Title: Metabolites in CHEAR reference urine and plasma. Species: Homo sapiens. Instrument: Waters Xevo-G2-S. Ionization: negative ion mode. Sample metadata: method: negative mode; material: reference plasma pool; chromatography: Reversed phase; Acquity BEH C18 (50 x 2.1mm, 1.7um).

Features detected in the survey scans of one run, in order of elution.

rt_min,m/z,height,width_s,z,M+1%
4.96,136.863,2.2e3,21,-,-
4.96,196.985,2.1e3,18,-,-
4.96,708.965,2.0e3,10,-,-
4.99,938.885,8.1e3,14,-,-
4.99,1057.004,3.9e3,6,-,-
4.99,255.005,3.8e3,9,-,-
4.99,558.004,3.5e3,27,-,-
4.99,689.843,2.6e3,6,-,-
4.99,455.011,2.1e3,20,-,-
4.99,1175.016,2.0e3,10,-,-
4.99,1150.989,1.9e3,8,-,-
5.00,788.998,1.3e4,8,-,-
5.00,938.869,1.0e4,9,-,-
5.00,906.936,9.9e3,13,-,-
5.00,495.884,8.1e3,19,-,-
5.00,1148.976,7.1e3,8,-,-
5.00,343.858,6.4e3,7,-,-
5.00,442.984,4.2e3,13,-,-
5.00,726.957,3.7e3,9,-,-
5.00,1155.961,3.1e3,11,-,-
5.00,1175.054,3.0e3,9,-,-
5.00,691.812,2.4e3,16,-,-
5.00,384.997,2.2e3,10,-,-
5.00,741.947,2.1e3,7,-,-
5.00,573.004,2.1e3,27,-,-
5.00,594.861,2.0e3,14,-,-
5.02,808.927,8.2e3,11,-,-
5.02,884.960,3.6e3,21,-,-
5.02,688.848,3.5e3,10,-,-
5.02,373.014,3.4e3,8,-,-
5.02,344.900,2.9e3,11,-,-
5.02,830.954,2.8e3,27,-,-
5.02,135.969,2.4e3,23,-,-
5.02,696.986,2.3e3,20,-,-
5.02,1130.959,2.3e3,7,-,-
5.02,690.932,2.3e3,7,-,-
5.02,439.978,2.3e3,12,-,-
5.02,197.808,2.3e3,6,-,-
5.02,907.917,2.2e3,10,-,-
5.02,810.957,2.2e3,7,-,-
